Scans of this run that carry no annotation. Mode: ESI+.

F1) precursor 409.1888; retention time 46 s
# mass;I(rel)
164.031;100

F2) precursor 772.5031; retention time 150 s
# mass;I(rel)
316.090;18
398.242;100
616.241;15

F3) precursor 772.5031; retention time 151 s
# mass;I(rel)
96.925;10
398.241;100
626.335;5
719.396;20

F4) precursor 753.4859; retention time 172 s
# mass;I(rel)
305.246;65
402.175;59
719.447;27
742.388;100

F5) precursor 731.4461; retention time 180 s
# mass;I(rel)
89.059;14
257.248;11
265.173;14
400.260;6
715.511;18
731.438;100

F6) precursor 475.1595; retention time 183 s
# mass;I(rel)
85.101;17
196.127;5
235.132;18
457.317;9
475.153;100

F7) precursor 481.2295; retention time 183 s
# mass;I(rel)
169.096;7
177.112;17
313.198;13
321.239;5
401.267;100
401.310;13
402.269;3
481.225;4

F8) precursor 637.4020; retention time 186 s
# mass;I(rel)
89.061;100
137.061;26
574.296;51

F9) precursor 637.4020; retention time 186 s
# mass;I(rel)
89.057;45
233.172;71
388.382;100
432.179;65

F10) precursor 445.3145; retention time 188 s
# mass;I(rel)
71.086;10
89.059;4
315.083;5
315.279;10
365.146;8
410.255;5
427.249;8
445.314;100

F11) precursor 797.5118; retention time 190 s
# mass;I(rel)
232.161;3
321.244;3
331.163;7
381.209;11
489.346;10
541.227;3
797.503;100

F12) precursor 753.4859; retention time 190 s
# mass;I(rel)
102.063;100
427.230;92
699.511;39

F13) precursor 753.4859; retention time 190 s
# mass;I(rel)
81.069;64
88.045;100
100.046;49
355.283;24
719.429;23
735.457;49
741.470;66

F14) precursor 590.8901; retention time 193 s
# mass;I(rel)
70.066;29
71.086;4
85.103;8
86.102;20
89.061;12
146.983;40
205.107;11
407.262;9
408.260;16
415.281;6
447.746;10
491.763;5
531.249;100
532.251;38
532.525;7
567.284;10
572.447;3
573.407;6
580.884;6
582.365;11
582.874;21

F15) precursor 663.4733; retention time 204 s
# mass;I(rel)
219.124;35
484.900;4
630.453;10
663.464;100

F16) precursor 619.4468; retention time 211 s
# mass;I(rel)
94.929;18
158.093;37
179.079;100
534.287;43
561.242;8

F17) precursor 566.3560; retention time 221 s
# mass;I(rel)
104.107;100
148.070;10
507.279;16
508.283;44

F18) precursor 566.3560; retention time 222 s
# mass;I(rel)
86.096;12
104.107;100
462.357;11
508.283;50
566.349;44

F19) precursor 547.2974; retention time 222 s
# mass;I(rel)
104.108;100
146.981;34
184.073;52
486.234;54

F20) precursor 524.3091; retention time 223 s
# mass;I(rel)
87.044;54
98.984;88
104.109;83
184.076;38
186.077;61
226.164;51
463.213;100
464.250;77
482.270;81

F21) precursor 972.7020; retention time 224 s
# mass;I(rel)
345.324;6
346.333;31
451.331;12
468.336;8
469.338;22
486.348;17
487.353;100
629.157;5
913.564;3

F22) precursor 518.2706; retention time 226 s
# mass;I(rel)
87.041;28
104.106;100
157.121;40
457.199;25
459.249;64
487.301;45

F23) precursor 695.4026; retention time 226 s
# mass;I(rel)
73.064;28
81.069;50
89.061;10
151.148;21
171.100;24
184.074;38
307.265;100
308.267;44
334.289;17
352.297;11
437.195;22
440.346;30
613.371;20
678.488;22

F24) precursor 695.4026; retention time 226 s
# mass;I(rel)
121.101;26
179.181;10
308.269;6
314.335;6
451.216;7
613.366;4
678.477;12
679.481;3
695.395;100

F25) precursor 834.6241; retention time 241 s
# mass;I(rel)
117.092;4
754.548;32
818.592;7
834.613;100

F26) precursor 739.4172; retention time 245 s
# mass;I(rel)
121.102;6
309.278;65
342.197;5
373.210;10
389.186;100
390.190;13
524.274;6
679.329;6

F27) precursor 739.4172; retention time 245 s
# mass;I(rel)
101.059;45
106.063;10
117.088;8
298.349;8
309.277;58
373.207;10
389.184;100
680.343;9
723.511;12

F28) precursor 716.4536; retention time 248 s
# mass;I(rel)
69.033;24
175.131;65
255.228;46
389.181;59
391.091;45
391.179;27
533.363;32
555.106;100
657.370;70
658.355;23
698.442;42
716.450;51

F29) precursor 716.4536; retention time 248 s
# mass;I(rel)
387.975;46
389.186;100
391.193;13
657.374;55
699.499;82

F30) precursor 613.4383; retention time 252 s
# mass;I(rel)
71.087;63
85.099;100
133.086;65
226.146;67
355.230;21
415.258;29
533.398;55

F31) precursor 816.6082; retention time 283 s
# mass;I(rel)
87.044;42
117.089;15
159.116;4
294.232;37
393.219;25
665.586;70
666.588;23
683.596;100
684.602;49
758.433;9

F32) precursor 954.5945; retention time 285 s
# mass;I(rel)
95.087;38
616.369;4
871.538;7
895.498;8
954.590;100

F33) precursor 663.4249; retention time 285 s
# mass;I(rel)
343.200;21
359.176;100
396.176;35
413.836;5
523.441;31
607.387;7
609.872;8
647.431;15

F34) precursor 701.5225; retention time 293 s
# mass;I(rel)
89.058;19
104.106;8
177.034;16
223.064;28
281.051;29
297.081;20
315.289;13
341.015;9
343.201;9
355.070;42
371.099;73
371.824;7
429.087;100
445.122;85
445.160;22
503.110;12
599.299;3
621.420;8

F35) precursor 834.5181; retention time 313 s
# mass;I(rel)
73.064;39
85.099;18
89.060;57
162.956;100
184.078;13
553.281;30
668.391;23

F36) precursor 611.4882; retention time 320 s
# mass;I(rel)
89.059;13
123.118;6
207.032;36
223.064;28
281.050;56
281.948;4
355.069;100
382.906;6
400.989;10
469.910;4
489.057;6

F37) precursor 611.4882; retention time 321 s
# mass;I(rel)
121.049;5
223.065;36
281.052;100
297.080;58
311.292;5
355.069;66
371.099;8
489.049;8
505.085;7
559.474;4
593.382;4
595.152;8
595.408;9

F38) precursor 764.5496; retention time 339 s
# mass;I(rel)
184.073;16
195.003;100
311.286;4
570.551;14
611.548;9
649.519;5
764.540;33

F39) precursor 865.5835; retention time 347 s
# mass;I(rel)
71.085;19
86.096;3
184.074;100
314.239;5
341.978;8
603.531;8
787.476;4
807.437;7

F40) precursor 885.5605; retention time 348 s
# mass;I(rel)
159.115;42
249.256;18
283.024;100
341.306;59
369.280;24
625.531;72
744.463;52
803.527;9

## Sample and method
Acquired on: 6560 Q-TOF LC/MS
Study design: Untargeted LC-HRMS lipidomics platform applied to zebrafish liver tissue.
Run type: pooled QC
Project: Lipidomics of zebrafish liver tissues
Keywords: lipidomics
